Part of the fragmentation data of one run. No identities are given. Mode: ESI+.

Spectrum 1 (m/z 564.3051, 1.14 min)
top, >50%: 305.989
high, 15-50%: 519.987 350.994 349.980 322.999 307.002
mid, 4-15%: 487.945 443.944 367.985 325.657 323.955 305.010 292.052 290.973 276.923 248.950
low, <4%: 520.838 519.584 488.958 443.027 394.981 393.898 353.027 352.363 351.959 348.937 275.961 273.938

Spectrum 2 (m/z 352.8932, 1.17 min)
top, >50%: 285.000 214.961 165.043
high, 15-50%: 320.987 304.978
mid, 4-15%: 350.921 335.966 334.121 333.037 324.991 322.027 311.011 307.045 306.012 293.144 286.013 267.077 215.999 166.027
low, <4%: 335.130 325.274 290.927 183.119

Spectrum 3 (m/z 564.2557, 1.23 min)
top, >50%: 323.040 306.005
high, 15-50%: 519.969 487.949 350.994 350.000 307.011 305.008
mid, 4-15%: 444.040 368.034 351.950 323.991 291.964 291.058 277.074 275.959 274.006
low, <4%: 520.103 445.045 395.942 369.108 368.332 347.965 331.907 325.039 320.128 289.968 185.984

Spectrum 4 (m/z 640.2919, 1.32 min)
top, >50%: 196.089
high, 15-50%: 612.298 527.257 469.057 427.220 214.110
mid, 4-15%: 603.998 594.899 593.807 580.052 578.020 577.449 543.974 537.078 534.006 533.024 528.149 471.410 470.872 469.996 444.208 428.339 426.079 425.043 424.049 342.976 197.112 186.096

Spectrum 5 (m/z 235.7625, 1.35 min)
top, >50%: 203.043 191.147 189.086 175.037 159.080
high, 15-50%: 217.121 207.214 193.055 185.013 179.116 176.136 157.082 147.065 144.084 131.093
mid, 4-15%: 208.153 202.123 185.151 162.953 160.964 160.122 151.059 145.096 141.950 138.981 135.057 119.099 109.128

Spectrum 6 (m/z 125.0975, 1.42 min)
top, >50%: 124.991

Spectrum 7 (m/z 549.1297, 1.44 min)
top, >50%: 378.993
high, 15-50%: 437.305
mid, 4-15%: 437.802 436.949 400.489 398.342 397.703 397.193 379.997 378.059
low, <4%: 529.820 513.888 512.891 438.855 404.887 404.411 403.223 401.961 401.811 401.196 400.130 399.857 399.156 398.775 398.470 398.094 396.460 378.378

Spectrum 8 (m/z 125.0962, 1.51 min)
top, >50%: 123.501

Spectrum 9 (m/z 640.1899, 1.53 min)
top, >50%: 196.081
high, 15-50%: 594.094 527.250 469.932 469.042 441.115 427.182 425.045 214.058
mid, 4-15%: 612.418 612.218 602.846 594.988 578.039 544.273 543.031 542.060 533.009 528.129 480.022 453.890 425.996 416.835 409.227 314.105 215.144 197.038 186.009

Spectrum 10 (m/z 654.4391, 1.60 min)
top, >50%: 210.127 196.117
high, 15-50%: 626.213 541.858 541.232 527.220 484.966 441.251 439.906 228.103 214.068
mid, 4-15%: 634.924 627.187 625.694 624.739 623.366 619.715 590.947 563.080 557.211 542.198 504.327 483.797 458.978 319.995 274.022 200.184 197.140

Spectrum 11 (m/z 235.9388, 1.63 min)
top, >50%: 203.036 189.122 159.106
high, 15-50%: 217.074 207.099 201.988 193.074 191.083 185.075 176.065 175.086 161.097 157.140 147.113 131.143
mid, 4-15%: 203.918 190.027 179.103 177.146 163.123 162.065 151.108 144.087 139.003 137.065 133.045 121.117 119.006

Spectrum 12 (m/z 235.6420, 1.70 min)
top, >50%: 203.028 191.076 189.089 175.049 159.086
high, 15-50%: 217.077 207.078 193.081 185.050 176.121 161.103 157.105 151.032 147.079 133.019
mid, 4-15%: 190.071 181.147 179.116 165.037 153.866 144.094 143.132 142.117 141.085 131.058 117.023
low, <4%: 126.959 116.116

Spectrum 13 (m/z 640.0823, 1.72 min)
top, >50%: 214.103 196.085
high, 15-50%: 612.276 593.958 527.298 470.022 469.003 441.064 427.230 425.099
mid, 4-15%: 622.387 613.278 605.029 603.914 594.928 593.624 541.649 528.235 500.417 471.202 469.424 445.182 428.131 314.145 306.058 299.969 197.072 186.156

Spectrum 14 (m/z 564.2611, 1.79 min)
top, >50%: 306.010
high, 15-50%: 519.983 350.970 349.982 323.023 306.998 305.011
mid, 4-15%: 487.998 476.011 443.984 368.001 347.997 324.010 291.962 290.949 276.030 248.971 215.982
low, <4%: 520.956 488.944 395.981 351.957 326.930 306.678 291.119 278.006 273.990 189.005

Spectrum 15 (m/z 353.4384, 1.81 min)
top, >50%: 284.998 214.988 165.019
high, 15-50%: 325.020 320.999
mid, 4-15%: 335.178 334.023 323.076 307.006 305.990 293.007 287.035 286.033 216.986 215.970
low, <4%: 337.926 321.940 305.028 296.983 265.962 257.022 254.918 236.928 166.080

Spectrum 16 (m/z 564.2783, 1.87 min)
top, >50%: 306.001
high, 15-50%: 520.017 351.018 349.967 323.033 307.028 305.011
mid, 4-15%: 488.001 470.019 445.086 444.062 395.956 394.933 368.862 368.010 352.002 324.047 321.971 319.989 292.045 290.993 276.937 273.982 246.014
low, <4%: 521.032 489.050 368.340 292.985

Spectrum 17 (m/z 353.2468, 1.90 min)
top, >50%: 285.020 214.968 165.021
high, 15-50%: 320.990 285.960
mid, 4-15%: 338.045 334.201 325.027 321.979 311.010 305.934 293.039 215.916 166.010
low, <4%: 336.097 316.013 306.971 306.103 289.128 287.035 253.001 252.156 173.040

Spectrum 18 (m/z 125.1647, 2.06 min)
top, >50%: 114.366
mid, 4-15%: 108.041

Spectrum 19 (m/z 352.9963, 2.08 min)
top, >50%: 305.003 285.000 214.956 165.010
high, 15-50%: 321.019 306.021 285.989
mid, 4-15%: 350.923 338.014 335.982 334.099 332.991 324.964 322.024 307.016 292.980 215.987 166.043
low, <4%: 351.105 335.093 333.304 310.963 308.063 293.998 291.979 256.970 221.000 183.091

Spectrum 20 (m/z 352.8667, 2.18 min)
top, >50%: 285.019 214.970
high, 15-50%: 321.001 304.994 165.028
mid, 4-15%: 350.951 333.059 325.000 321.981 307.040 305.986 292.979 286.033 267.052 215.939
low, <4%: 351.331 337.913 336.032 335.065 333.982 323.976 317.040 311.044 265.002

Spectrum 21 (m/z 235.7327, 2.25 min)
top, >50%: 203.088 191.067 189.111 185.054 175.076 159.062
high, 15-50%: 217.090 207.074 193.074 176.108 161.098 157.051 151.086 147.066 144.082 139.039
mid, 4-15%: 208.142 179.111 166.946 165.036 137.105 133.039 131.123 128.147 123.116 122.143 121.004 119.079

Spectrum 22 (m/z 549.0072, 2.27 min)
top, >50%: 379.016
high, 15-50%: 380.003
mid, 4-15%: 438.674 437.846 437.524 437.119 436.805 419.972 404.838 400.491 398.329 398.033 397.733 397.255
low, <4%: 533.184 525.346 519.991 512.907 460.224 438.126 430.116 419.339 417.920 402.901 400.973 400.054 396.754 378.021

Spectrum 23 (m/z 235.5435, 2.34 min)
top, >50%: 191.100 189.100 159.103
high, 15-50%: 217.070 207.007 203.139 193.063 185.062 179.079 176.050 175.073 157.109 151.083 147.062 144.011 131.079 117.076
mid, 4-15%: 211.897 201.975 167.076 165.079 161.879 161.034 160.142 141.175 134.997 132.938 105.052

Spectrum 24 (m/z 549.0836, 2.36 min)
top, >50%: 379.029
high, 15-50%: 437.425 380.019
mid, 4-15%: 487.019 438.785 438.263 437.900 437.715 436.929 419.076 402.909 400.857 400.309 399.835 399.363 399.143 398.766 398.125 397.755
low, <4%: 503.974 458.220 404.663 401.822 378.007 335.325 334.952 306.035 182.976

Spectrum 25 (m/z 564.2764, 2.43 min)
top, >50%: 323.032 305.984
high, 15-50%: 520.010 351.007 349.975 306.994 304.990
mid, 4-15%: 487.985 475.968 444.037 413.112 367.972 324.003 291.965 291.022 276.967 275.965 273.958 248.951
low, <4%: 532.052 488.821 414.233 351.815 347.982 332.985 305.359 293.025 246.056

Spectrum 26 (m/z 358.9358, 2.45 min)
top, >50%: 341.230 283.029
high, 15-50%: 339.087 315.023 300.995 256.999 255.051 243.027 224.917 207.025
mid, 4-15%: 341.406 340.195 313.930 313.193 312.987 311.105 295.039 274.950 265.194 251.163 247.290 225.216 211.900 206.824 189.025 160.932 145.051 133.055

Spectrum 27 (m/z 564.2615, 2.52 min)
top, >50%: 305.988
high, 15-50%: 519.982 367.971 350.980 350.008 323.031 307.009
mid, 4-15%: 521.027 488.027 443.992 351.947 323.995 305.028 291.998 290.978 277.027
low, <4%: 476.066 405.092 399.933 393.911 348.949 327.081 325.002 307.963 293.056 275.996 273.994 198.988

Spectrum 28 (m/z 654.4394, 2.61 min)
top, >50%: 214.116 210.108 196.090
high, 15-50%: 541.219 527.211 441.265 228.106
mid, 4-15%: 637.146 636.211 626.309 609.205 579.064 577.018 558.736 558.363 542.168 532.810 528.231 506.364 485.000 483.126 459.046 456.939 399.870 349.988 200.054 197.077 186.143

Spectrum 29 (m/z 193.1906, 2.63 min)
top, >50%: 159.209
high, 15-50%: 149.959
mid, 4-15%: 146.924

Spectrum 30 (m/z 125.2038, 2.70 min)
top, >50%: 116.119

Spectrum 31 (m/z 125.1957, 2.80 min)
top, >50%: 122.859
high, 15-50%: 107.928

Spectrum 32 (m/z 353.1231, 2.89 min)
top, >50%: 285.008 214.933 165.046
high, 15-50%: 320.961 304.996
mid, 4-15%: 351.007 336.019 333.997 324.953 321.962 306.922 306.031 293.016 286.045 215.923 166.014
low, <4%: 338.899 337.923 335.201 334.962 311.969 311.041 296.931 266.116 253.030 251.953

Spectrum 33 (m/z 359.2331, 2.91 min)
top, >50%: 341.215 283.022 274.985
high, 15-50%: 341.414 314.984 314.021 300.985 269.920 224.950 211.945 207.012 189.010 133.105
mid, 4-15%: 342.295 342.004 339.249 301.976 294.112 283.997 269.073 256.956 251.941 248.303 208.024 204.931 176.928 162.979 145.074

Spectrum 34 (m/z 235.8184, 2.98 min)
top, >50%: 203.064 191.107 175.079 159.109
high, 15-50%: 207.157 193.052 189.075 185.024 176.047 165.017 161.072 157.077 147.092 131.057
mid, 4-15%: 217.121 212.053 206.811 190.059 188.828 179.081 176.999 152.053 151.018 144.062 142.138 139.039 133.079 119.096

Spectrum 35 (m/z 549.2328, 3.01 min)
top, >50%: 379.002
high, 15-50%: 437.407 379.990
mid, 4-15%: 533.178 437.712 420.272 402.392 401.430 400.815 399.860 399.370 398.669 398.147 397.658 380.185
low, <4%: 531.273 530.626 486.391 485.292 462.810 462.466 438.399 436.891 420.996 416.928 405.152 403.189 400.193

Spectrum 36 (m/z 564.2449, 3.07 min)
top, >50%: 323.034 306.024
high, 15-50%: 519.996 351.009 350.010 307.026 305.002
mid, 4-15%: 487.975 476.032 444.021 396.008 368.942 367.987 325.046 323.960 321.989 308.011 303.997 292.013 290.956 275.961 274.009
low, <4%: 501.945 475.737 393.045 347.935 277.013 263.978

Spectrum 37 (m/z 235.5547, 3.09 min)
top, >50%: 189.115 159.071
high, 15-50%: 217.067 206.999 203.062 193.032 191.099 185.083 176.060 175.124 157.099 131.060
mid, 4-15%: 199.210 189.947 179.048 177.167 165.019 161.060 153.050 151.129 147.131 144.081 142.039 139.067 133.097 120.986 119.040 117.006

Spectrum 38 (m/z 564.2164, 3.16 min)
top, >50%: 306.010
high, 15-50%: 520.033 350.966 349.995 323.037 307.047 305.047
mid, 4-15%: 487.990 445.073 444.010 396.007 394.118 368.991 367.982 324.029 308.078 291.990 291.003 276.997 276.011
low, <4%: 520.947 518.967 488.860 368.440 326.213 325.046 322.046 245.968

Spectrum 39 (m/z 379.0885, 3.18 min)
top, >50%: 323.153 295.110 264.953 253.123 252.101 251.136 206.988 171.071 159.017 157.048
high, 15-50%: 362.018 359.234 309.135 307.205 297.016 293.194 293.013 280.870 275.873 250.030 240.906 225.125 214.912 200.944 197.137 195.011 182.965 172.999

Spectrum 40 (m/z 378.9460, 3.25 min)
top, >50%: 253.157 183.004
high, 15-50%: 376.125 361.018 360.030 356.108 338.225 334.146 309.192 307.106 295.168 267.995 265.072 252.151 251.121 227.178 224.911 218.899 215.109 208.950 207.076 200.909 198.112 197.115 171.006 159.132 157.138 153.023

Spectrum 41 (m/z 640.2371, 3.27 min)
top, >50%: 214.102 196.083
high, 15-50%: 527.211 470.926 470.032 469.084 427.233 425.109
mid, 4-15%: 621.283 612.778 612.278 604.079 602.996 601.811 595.025 579.821 576.849 576.194 563.258 533.966 458.895 428.305 426.068 407.724 365.741 314.147 197.200 185.998

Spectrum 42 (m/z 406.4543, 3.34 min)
top, >50%: 343.027 319.102
high, 15-50%: 388.120 344.118 320.149 294.075 269.089 241.066 207.049 191.057 179.073
mid, 4-15%: 389.075 376.105 374.097 356.126 301.152 293.023 291.123 282.055 236.221 235.008 223.125 216.066 208.044 195.066 189.057 180.091 161.100

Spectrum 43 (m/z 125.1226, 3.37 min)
top, >50%: 106.011

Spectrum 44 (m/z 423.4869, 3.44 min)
top, >50%: 404.094 379.133 359.065
high, 15-50%: 406.992 405.163 388.861 386.151 386.011 382.397 381.739 380.929 378.303 376.897 369.866 367.808 363.973 361.042 359.998 359.377 341.741 338.916 338.241 335.082 331.084 299.045 250.209 245.116 192.990

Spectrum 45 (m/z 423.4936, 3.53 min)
top, >50%: 379.073 377.964 359.075
high, 15-50%: 414.491 413.304 407.314 405.918 405.173 404.791 404.035 402.275 387.123 360.003 352.053 351.428 350.171 342.416 337.178 324.022 316.998 303.991 290.334 273.135 260.897 254.303 252.959 225.053 122.084

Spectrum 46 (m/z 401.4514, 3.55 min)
top, >50%: 133.055
high, 15-50%: 383.139 357.147 313.129 295.109 251.087 239.082 215.048 207.074 195.038 189.007 177.042 145.058
mid, 4-15%: 378.987 358.132 339.110 316.975 314.182 283.075 252.100 233.072 221.066 171.078 163.012 151.078 147.093 145.964 134.047

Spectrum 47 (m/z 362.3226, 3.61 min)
top, >50%: 312.133 250.112 192.998 179.061
high, 15-50%: 344.146 330.155 319.075 286.153 284.053 251.059 249.058 248.092 225.089 223.023 207.069 161.056
mid, 4-15%: 345.135 317.066 316.167 288.207 283.062 274.967 236.018 229.132 212.057 197.989 197.074 180.151

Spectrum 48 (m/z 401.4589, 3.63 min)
top, >50%: 357.131 251.101 133.058
high, 15-50%: 383.154 339.092 313.131 295.148 239.114 215.063 207.047 195.052 189.028 177.035 145.052
mid, 4-15%: 396.755 358.167 314.078 296.068 269.192 252.086 220.888 171.053 163.074 151.052 147.037 127.152
low, <4%: 340.055 209.117

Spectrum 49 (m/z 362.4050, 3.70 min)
top, >50%: 312.093 250.058 193.018 179.078
high, 15-50%: 344.090 330.130 319.054 318.317 317.006 313.096 300.153 287.138 286.178 284.136 276.015 275.029 259.060 251.097 231.112 223.070 222.180 208.007 207.066 161.107
mid, 4-15%: 359.721 342.879 163.007 147.058

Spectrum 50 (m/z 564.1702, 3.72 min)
top, >50%: 323.020 306.003
high, 15-50%: 519.980 350.956 349.980 307.029
mid, 4-15%: 487.969 462.073 445.145 444.041 367.995 366.881 352.987 323.976 305.006 291.929 290.961 277.024 276.046 274.061
low, <4%: 527.976 519.478 475.912 351.990 334.943 303.966 277.981 245.928

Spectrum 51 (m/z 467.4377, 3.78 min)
top, >50%: 423.132
high, 15-50%: 448.232 448.062 446.930 425.024 424.131 405.149 379.193 295.859
mid, 4-15%: 451.145 449.938 449.332 442.902 432.913 410.148 382.925 371.039 362.088 360.026 358.335 340.053 338.774 332.994 314.084 312.008 294.022 259.084 177.076

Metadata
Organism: Fungi
Instrument: amaZon X
Study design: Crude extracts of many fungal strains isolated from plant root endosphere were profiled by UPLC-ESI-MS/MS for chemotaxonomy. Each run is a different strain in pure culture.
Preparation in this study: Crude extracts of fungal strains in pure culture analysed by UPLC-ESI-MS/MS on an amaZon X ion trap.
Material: crude extract of pure fungal culture
Method: UPLC-ESI-MS/MS, amaZon X
Setting: root endosphere isolate
Title: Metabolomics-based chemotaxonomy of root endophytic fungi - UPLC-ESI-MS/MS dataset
